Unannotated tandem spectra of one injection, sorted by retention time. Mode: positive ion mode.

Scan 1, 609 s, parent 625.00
98.962 144
133.086 271
177.113 132
201.047 300
242.249 141
279.093 283
341.266 134
365.146 133
371.163 623
375.251 370
419.277 207
429.318 340
463.304 160
473.344 729
474.350 144
517.371 882
518.375 191
527.262 337
561.397 999
562.400 237
605.423 823
606.425 216

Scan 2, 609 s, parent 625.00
89.060 139
98.962 147
133.086 299
177.112 137
201.046 227
242.248 154
279.094 256
341.267 168
371.163 613
375.251 404
419.277 286
429.318 284
463.302 192
473.344 724
474.349 153
517.371 853
518.374 210
527.261 351
561.397 999
562.400 276
605.423 955
606.427 249

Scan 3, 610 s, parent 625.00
98.962 162
133.087 294
177.113 134
201.047 265
242.248 184
279.093 250
341.266 151
371.163 565
375.250 386
385.293 141
419.277 373
429.319 237
463.302 183
473.345 708
474.350 140
517.370 830
518.374 189
527.261 300
561.397 999
562.401 270
605.423 961
606.427 272

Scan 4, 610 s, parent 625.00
89.060 133
98.962 160
133.086 276
201.046 244
242.248 127
279.094 246
341.266 141
371.163 535
375.251 378
385.294 136
419.276 494
429.319 214
463.303 186
473.344 607
507.330 156
517.371 751
518.376 162
527.261 235
561.397 967
562.400 234
605.423 999
606.427 294

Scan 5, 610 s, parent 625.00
98.962 158
133.087 302
177.112 137
201.047 330
279.093 325
341.267 149
371.163 495
375.250 354
385.293 147
419.277 611
420.281 138
429.318 219
463.303 225
473.345 523
507.330 165
517.371 803
518.376 160
527.263 239
561.398 974
562.402 272
605.423 999
606.427 278

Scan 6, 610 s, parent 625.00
89.060 129
98.961 156
133.087 273
201.047 223
279.094 267
341.266 136
371.163 408
375.251 258
385.293 136
419.277 767
420.282 160
429.319 185
463.302 204
473.344 449
507.329 171
517.371 755
518.375 167
527.262 222
561.397 920
562.400 241
605.423 999
606.426 298

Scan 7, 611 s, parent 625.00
98.962 168
100.076 138
133.087 275
177.112 127
201.047 279
279.094 300
371.163 393
375.251 223
385.294 165
419.277 961
420.281 182
429.319 187
463.302 239
473.344 398
507.329 218
517.371 746
518.377 175
527.263 284
561.397 898
562.401 244
605.423 999
606.427 267

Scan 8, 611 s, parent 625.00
98.961 139
100.076 118
133.087 260
201.047 270
279.094 271
371.163 312
375.252 163
385.293 175
419.277 999
420.281 225
429.319 187
463.303 284
473.345 302
507.330 223
517.372 656
518.376 144
527.263 334
561.397 808
562.401 217
605.423 929
606.427 256
615.317 135

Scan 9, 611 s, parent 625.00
98.961 142
133.087 234
201.047 247
279.094 240
371.164 266
375.251 116
385.294 173
419.276 999
420.281 193
429.319 200
463.303 367
467.206 128
473.345 224
507.329 201
517.371 504
527.261 359
551.354 120
561.396 735
562.401 174
605.423 816
606.427 259
615.315 119

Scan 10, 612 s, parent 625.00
84.960 98
98.962 143
100.076 112
133.087 243
201.047 265
279.094 279
371.164 199
385.293 151
419.277 999
420.280 235
429.319 192
463.303 389
467.205 185
473.344 174
507.330 203
517.370 408
527.262 359
551.356 120
561.397 642
562.401 160
605.424 759
606.428 219

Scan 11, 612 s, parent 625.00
98.962 128
133.087 210
177.113 106
201.046 226
279.094 229
371.165 191
385.293 130
419.277 999
420.281 215
429.318 219
463.303 512
464.309 110
467.205 271
473.345 188
507.328 216
517.372 311
527.262 341
551.356 132
561.397 588
562.402 149
605.423 689
606.426 196

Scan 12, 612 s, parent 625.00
98.961 147
100.076 105
133.087 207
201.047 262
279.094 294
371.165 146
385.293 147
419.277 999
420.281 215
429.318 242
463.303 688
464.306 156
467.205 412
473.345 174
507.328 232
517.371 254
527.262 334
551.355 152
561.396 543
562.401 130
605.423 682
606.427 211

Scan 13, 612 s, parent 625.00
98.962 156
100.076 115
133.087 192
201.046 240
279.094 257
371.167 158
385.294 136
419.277 999
420.279 221
429.318 277
463.303 918
464.307 193
467.206 610
473.344 200
507.328 276
517.371 241
527.262 261
551.355 153
561.397 475
595.382 111
605.423 688
606.427 181

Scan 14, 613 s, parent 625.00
98.962 156
100.076 121
133.086 184
201.047 278
279.094 285
385.293 121
419.277 847
420.281 185
429.318 276
463.303 999
464.306 241
467.205 829
468.209 135
473.345 199
507.329 310
517.372 203
527.262 193
551.354 180
561.397 391
595.381 120
605.423 628
606.425 149

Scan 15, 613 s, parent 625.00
98.962 125
100.076 106
133.086 175
201.047 237
279.094 230
419.277 677
420.280 125
429.318 249
463.303 999
464.306 237
467.204 960
468.209 175
473.346 184
483.181 121
507.329 403
517.371 179
527.262 154
551.355 177
561.398 267
595.381 138
605.423 506
606.427 139

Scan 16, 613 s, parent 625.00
98.961 114
100.076 101
133.086 141
201.047 188
279.094 213
419.276 449
420.281 98
429.318 200
463.303 942
464.306 236
467.205 999
468.209 188
473.344 174
483.180 120
507.328 449
508.332 103
517.372 141
527.262 107
551.355 165
561.398 204
595.383 123
605.423 380

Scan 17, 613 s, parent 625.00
98.962 94
133.087 118
201.047 156
279.095 168
327.230 102
355.080 83
419.276 272
429.318 165
463.303 812
464.307 195
467.205 999
468.209 183
473.345 161
483.178 130
507.328 466
508.333 111
517.370 101
527.263 96
551.355 159
561.397 132
595.382 121
605.424 269

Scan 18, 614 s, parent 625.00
98.961 83
133.087 105
201.047 160
279.094 149
327.231 93
355.080 94
419.277 189
429.318 149
463.304 755
464.307 175
467.205 999
468.209 189
473.345 141
483.179 134
507.330 509
508.333 130
517.369 90
527.263 75
551.356 184
561.398 123
595.382 103
605.423 171

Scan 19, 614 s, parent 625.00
98.962 78
133.086 87
201.047 141
279.094 136
355.080 96
388.394 77
419.277 141
429.318 134
461.189 77
463.303 692
464.308 169
467.205 999
468.209 198
473.345 154
483.179 135
507.329 578
508.333 139
517.371 109
551.355 224
561.398 94
595.381 107
605.424 147

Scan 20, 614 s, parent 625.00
133.087 95
201.047 134
279.094 141
355.080 91
388.394 96
419.276 112
429.318 129
461.189 71
463.303 582
464.305 140
467.205 999
468.208 190
473.345 143
483.179 125
507.329 589
508.333 145
517.372 106
551.354 283
552.358 72
561.398 94
595.381 117
605.423 113

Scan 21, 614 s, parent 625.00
133.086 89
201.047 123
279.094 105
355.079 87
388.395 106
419.278 99
429.319 114
461.189 77
463.303 510
464.306 116
467.205 999
468.209 189
473.344 124
483.178 124
507.329 614
508.333 147
517.371 101
551.354 344
552.357 89
561.398 92
595.381 160
605.424 90

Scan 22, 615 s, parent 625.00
133.086 77
201.047 126
279.094 129
355.078 90
388.393 95
419.278 77
429.319 102
461.188 73
463.302 400
464.307 94
467.205 999
468.208 193
473.345 129
483.179 131
507.329 625
508.333 159
517.371 120
551.355 399
552.358 96
561.395 76
595.381 201
605.423 85

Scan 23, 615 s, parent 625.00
133.086 85
201.047 137
279.094 136
327.230 77
355.080 91
429.319 87
461.189 76
463.303 346
464.307 77
467.205 999
468.208 199
473.345 124
483.179 131
507.329 659
508.333 159
517.372 121
551.356 450
552.358 121
561.398 94
595.382 266
596.388 77
605.422 87

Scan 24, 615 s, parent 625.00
133.085 85
201.046 128
279.094 124
327.230 97
355.080 106
429.319 67
461.189 78
463.303 258
467.205 999
468.208 198
473.345 121
483.179 127
504.326 67
507.329 662
508.332 146
517.372 122
551.355 510
552.358 130
561.398 100
595.381 317
596.384 85
605.423 89

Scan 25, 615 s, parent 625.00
133.086 106
201.047 139
279.094 136
327.229 130
355.079 90
461.188 85
463.303 204
467.205 999
468.208 189
473.343 125
482.313 79
483.178 124
504.324 78
507.329 628
508.333 160
517.371 125
551.355 569
552.358 157
561.397 118
595.382 417
596.385 126
605.423 96

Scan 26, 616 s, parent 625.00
133.086 114
201.047 139
279.094 137
327.230 143
355.081 89
371.164 106
463.301 171
467.205 999
468.208 183
473.345 117
482.313 98
483.179 123
504.325 99
507.328 603
508.332 142
517.372 135
551.354 619
552.358 173
561.397 133
595.381 481
596.384 143
605.424 111

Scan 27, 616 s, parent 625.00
133.086 139
201.047 147
279.094 148
327.229 196
371.163 130
463.302 163
467.205 999
468.208 193
473.344 121
482.312 126
483.179 116
504.326 140
507.329 589
508.333 137
517.372 150
526.341 106
551.356 732
552.358 185
561.397 150
595.382 611
596.385 186
605.422 128

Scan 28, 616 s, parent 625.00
133.086 166
201.047 180
279.093 179
327.230 193
371.164 194
463.302 150
467.205 999
468.209 187
473.345 129
482.314 161
483.179 123
504.326 170
507.329 536
508.334 119
517.372 165
526.338 126
551.355 787
552.359 222
561.398 179
595.382 764
596.386 230
605.424 165

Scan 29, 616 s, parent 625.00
133.087 199
201.046 185
279.095 183
291.232 118
327.230 204
371.163 267
463.300 167
467.205 999
468.209 195
473.344 121
482.313 215
504.327 219
507.329 459
517.372 214
526.340 175
548.352 135
551.356 850
552.358 232
561.397 204
595.381 862
596.386 251
605.424 196

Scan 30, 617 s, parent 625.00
133.086 268
201.046 234
279.094 244
327.229 176
371.163 360
463.301 151
467.205 986
468.209 178
482.313 277
504.327 297
504.829 153
507.328 443
517.372 225
526.339 221
527.262 139
548.353 184
551.355 863
552.359 208
561.398 245
595.381 999
596.385 326
605.424 223

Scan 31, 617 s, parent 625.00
133.086 275
201.047 264
279.094 276
291.231 158
371.163 424
463.299 157
467.205 873
468.208 152
482.313 310
482.816 165
504.326 291
504.829 158
507.327 341
517.371 212
526.339 259
548.354 196
551.355 744
552.358 184
561.397 257
595.382 999
596.385 292
605.423 266

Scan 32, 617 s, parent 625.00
98.962 174
133.086 297
201.046 253
279.094 250
291.232 173
371.163 497
467.205 714
482.314 383
482.814 174
504.326 379
504.827 166
507.327 345
517.370 195
526.339 325
526.841 159
548.352 237
551.355 622
552.359 172
561.397 261
595.382 999
596.385 307
605.424 294

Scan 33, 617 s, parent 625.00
133.087 384
201.047 337
279.094 320
291.232 221
371.163 652
460.299 201
467.205 702
482.314 486
482.817 250
504.326 492
504.829 224
507.324 374
517.370 216
526.340 418
526.841 194
548.352 325
551.354 629
561.397 292
570.366 212
595.381 999
596.386 270
605.422 331

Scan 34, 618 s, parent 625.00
133.086 445
201.047 397
279.094 426
291.232 235
371.164 760
460.302 277
463.290 302
467.206 616
482.313 590
482.816 259
504.327 575
504.828 284
507.325 402
526.341 511
526.840 242
548.352 399
551.354 579
561.398 357
570.366 258
595.382 999
596.384 282
605.424 388

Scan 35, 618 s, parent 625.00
98.962 329
133.087 517
201.047 490
279.094 493
361.271 360
371.163 999
438.287 299
460.300 381
467.205 541
482.313 744
482.815 393
504.326 758
504.829 365
507.328 355
526.339 659
526.841 312
548.353 477
551.350 620
561.398 392
570.366 339
595.380 961
605.424 467

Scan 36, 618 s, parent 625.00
98.962 321
133.086 449
201.047 519
279.094 579
340.394 428
361.271 454
371.163 999
438.286 370
460.300 460
467.205 370
482.313 706
482.814 343
504.327 723
504.828 392
526.339 635
526.842 321
548.352 479
551.351 599
561.397 342
570.366 329
595.379 759
605.425 474

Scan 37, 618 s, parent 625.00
98.962 330
133.086 460
201.047 583
279.094 503
340.394 891
361.272 599
371.163 999
438.287 495
460.300 495
482.313 756
482.816 376
487.233 378
504.327 765
504.829 419
507.325 334
526.340 662
526.841 346
548.353 540
551.349 617
570.365 352
595.379 670
605.424 461

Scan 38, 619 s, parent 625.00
98.962 259
133.087 357
201.047 437
279.095 424
340.394 999
361.272 668
371.163 767
438.287 433
460.301 399
482.314 647
482.815 309
487.233 350
504.328 598
504.829 330
507.313 318
526.340 533
526.841 300
548.352 419
551.348 433
570.366 263
595.377 490
605.424 322

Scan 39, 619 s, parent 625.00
98.962 233
133.087 251
201.047 378
279.094 327
340.394 999
361.272 707
371.164 584
385.294 248
438.288 479
460.300 387
482.313 505
482.816 243
487.232 362
504.326 456
504.830 264
507.313 316
526.339 399
526.842 246
548.352 319
551.350 303
570.366 230
595.378 313

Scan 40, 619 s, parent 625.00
98.962 204
117.091 193
133.086 200
201.047 317
279.094 323
340.394 999
341.398 199
361.272 703
371.164 441
385.292 227
438.286 439
438.788 202
460.300 354
482.312 378
487.232 363
504.326 348
504.828 200
507.307 197
526.339 321
548.352 266
551.341 250
595.376 262

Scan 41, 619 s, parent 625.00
98.962 215
117.092 220
201.047 270
279.094 299
340.395 999
341.268 195
341.398 202
355.282 185
361.272 774
371.163 396
385.293 278
438.287 531
438.790 271
460.301 364
482.313 377
487.232 415
504.327 350
507.310 212
526.340 354
548.353 255
570.366 204
595.376 223

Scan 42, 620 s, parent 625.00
98.962 235
117.092 222
201.046 296
279.094 301
340.394 999
341.267 266
355.282 256
361.271 923
371.164 372
385.292 342
399.309 238
438.287 688
438.790 295
460.300 449
463.293 236
482.312 378
487.232 521
504.326 357
526.339 349
548.352 270
551.343 231
595.373 238

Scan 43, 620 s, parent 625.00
98.961 217
117.092 216
201.047 354
279.094 366
340.394 946
341.266 334
355.282 268
361.271 999
371.163 377
376.319 238
385.292 398
399.308 272
438.287 881
438.788 390
460.299 481
460.803 251
463.297 205
482.313 389
487.231 611
504.325 348
526.340 295
548.354 255

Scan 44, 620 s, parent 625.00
98.962 264
117.091 252
175.133 227
201.047 354
279.094 327
340.393 804
341.266 350
355.282 248
361.271 999
371.163 320
376.319 343
385.292 479
399.308 301
438.287 945
438.789 437
460.300 535
460.801 258
482.313 340
487.231 691
504.325 306
526.340 284
551.344 246

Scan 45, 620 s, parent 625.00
98.961 226
117.091 236
175.134 232
201.047 379
279.094 378
340.394 627
341.266 324
355.281 263
361.271 924
371.163 272
376.319 376
385.292 517
399.308 280
438.287 999
438.788 395
443.335 269
460.300 488
460.804 247
479.265 215
482.313 245
487.231 626
504.326 260

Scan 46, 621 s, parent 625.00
98.962 237
117.092 234
175.133 211
201.047 373
279.093 347
340.394 503
341.266 308
355.283 212
361.271 764
371.164 218
376.319 336
385.292 568
399.308 199
438.286 999
438.788 465
443.335 286
460.299 425
460.802 217
479.263 323
482.312 217
487.231 629
526.339 185

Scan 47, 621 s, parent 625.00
98.962 165
117.092 215
175.133 180
201.047 344
279.093 330
340.394 333
341.267 226
355.282 179
361.271 664
371.163 166
376.319 223
385.292 550
399.277 330
399.309 175
438.287 999
438.788 459
443.334 246
460.300 394
460.802 181
479.263 407
482.313 156
487.231 488

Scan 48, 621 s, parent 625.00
98.962 179
117.091 205
175.133 178
201.047 249
279.094 248
340.394 255
341.266 215
355.282 185
361.272 609
376.319 179
385.292 634
399.277 453
399.309 152
438.287 999
438.789 449
439.289 135
443.334 268
460.301 367
460.802 161
479.263 471
487.231 440
621.419 136

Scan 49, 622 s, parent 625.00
98.962 185
117.091 189
175.133 163
201.047 245
279.094 261
340.394 182
341.267 231
355.282 184
361.271 570
385.292 791
399.276 508
438.287 999
438.788 448
439.290 138
443.334 304
460.298 315
460.801 150
479.263 473
487.232 404
487.360 136
507.326 138
621.416 157

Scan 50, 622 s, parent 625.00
98.961 183
117.091 181
175.134 162
201.047 230
279.094 218
340.394 150
341.267 209
355.283 166
361.271 483
385.293 819
386.296 140
399.274 447
438.287 999
438.789 478
439.290 135
443.335 274
460.301 270
460.801 122
479.263 496
487.232 328
487.359 156
621.418 144

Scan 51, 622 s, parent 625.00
98.962 167
117.091 172
175.134 159
201.046 206
279.094 186
340.395 126
341.266 187
355.283 175
361.271 405
385.293 813
386.296 146
399.277 450
399.312 109
438.287 999
438.788 437
443.332 269
460.301 235
460.803 117
479.263 415
487.232 269
487.359 197
621.419 139

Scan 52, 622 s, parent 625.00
98.961 136
117.092 180
175.133 161
201.046 240
279.095 232
341.267 188
355.283 182
361.271 377
385.293 864
386.295 145
399.276 313
399.309 158
429.319 171
438.288 999
438.789 435
439.291 125
443.332 287
460.301 226
479.263 327
487.232 198
487.360 201
621.417 140

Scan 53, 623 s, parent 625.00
117.091 159
175.133 139
201.047 207
279.094 182
341.267 161
355.282 190
361.271 336
385.293 826
386.296 136
399.269 142
399.289 133
399.310 178
429.319 308
438.287 999
438.788 430
439.290 129
443.330 287
460.300 199
479.264 272
487.232 169
487.359 239
621.417 148

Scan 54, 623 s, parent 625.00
98.962 143
117.092 159
175.133 136
201.046 210
279.094 223
341.267 143
355.282 219
361.271 289
385.293 703
386.297 139
399.307 273
429.319 443
438.287 999
438.789 470
439.291 121
443.307 279
443.336 183
460.300 167
479.263 165
487.360 216
531.387 141
621.417 142

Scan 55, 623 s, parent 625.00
98.962 146
117.091 149
175.132 145
201.047 262
279.094 228
355.282 235
361.272 298
376.319 116
385.292 698
386.297 123
399.306 278
429.319 649
430.321 138
438.288 999
438.788 482
439.292 133
443.305 430
443.336 177
460.300 153
487.360 248
531.386 165
621.419 140

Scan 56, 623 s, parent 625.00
98.962 139
117.092 162
175.133 149
201.047 192
279.094 183
355.282 234
361.271 271
376.319 136
385.293 670
386.297 120
399.307 294
429.319 853
430.322 190
438.287 999
438.788 429
439.290 119
443.308 645
460.300 131
487.360 279
531.387 176
575.413 129
621.420 132

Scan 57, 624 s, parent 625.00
98.962 130
117.091 137
175.133 142
201.047 231
279.093 211
355.282 227
361.272 253
385.293 622
399.308 292
429.319 999
430.322 203
438.288 987
438.789 452
439.290 125
443.307 674
443.339 116
444.305 114
473.345 127
487.360 256
531.386 200
575.412 150
621.420 129

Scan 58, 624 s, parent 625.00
98.962 125
117.091 115
175.134 101
201.047 159
279.094 154
355.283 202
361.272 196
385.293 546
399.309 292
429.319 999
430.322 212
438.288 824
438.789 361
443.308 648
443.339 125
473.345 210
487.360 217
531.388 179
561.398 105
575.413 160
619.438 106
621.419 119

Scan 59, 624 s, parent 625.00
98.961 117
117.091 107
133.087 102
201.047 168
279.093 178
355.282 197
361.272 176
385.293 551
386.296 105
399.308 287
429.319 999
430.321 211
438.287 759
438.788 334
443.297 221
443.315 346
443.339 125
473.344 287
487.358 235
531.387 169
575.413 169
619.439 117

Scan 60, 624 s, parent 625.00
98.962 124
117.092 114
201.047 166
279.094 173
355.283 195
361.271 164
385.293 562
399.308 315
429.319 999
430.322 233
438.287 776
438.789 353
443.296 147
443.310 290
443.333 244
473.345 426
487.330 126
487.359 222
531.387 185
561.398 110
575.413 171
619.440 133

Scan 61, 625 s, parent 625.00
98.962 110
117.092 100
201.046 160
279.094 166
355.282 187
361.271 112
385.292 499
399.308 325
429.319 999
430.322 219
438.287 697
438.789 330
443.327 474
473.345 544
474.349 120
487.350 411
517.370 93
531.386 206
561.397 116
575.413 187
619.439 142
621.419 95

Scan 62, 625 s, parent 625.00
98.962 128
117.091 103
133.086 107
201.047 170
279.094 169
355.282 175
385.293 467
399.307 339
429.319 999
430.322 218
438.287 675
438.789 316
443.331 442
473.345 688
474.349 135
487.333 361
487.358 246
517.371 166
531.386 206
561.398 145
575.414 204
619.440 166

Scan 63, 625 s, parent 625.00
98.962 120
133.087 129
201.048 169
279.094 170
355.282 185
385.293 439
399.309 408
429.319 999
430.322 231
438.287 659
438.788 280
443.332 484
473.345 779
474.349 165
487.322 192
487.343 392
487.364 157
517.372 262
531.387 238
561.398 167
575.414 217
619.439 184

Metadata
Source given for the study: cover crops
Study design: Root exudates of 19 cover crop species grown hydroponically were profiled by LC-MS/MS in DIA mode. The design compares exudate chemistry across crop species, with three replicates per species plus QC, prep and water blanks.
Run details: method: UPLC T3 column, positive mode, Q-TOF DIA; setting: hydroponic; material: root exudate
Project: CoverCrop RootExudates LCMS/MS DIA
Tags: cover crops, root exudates
Accession: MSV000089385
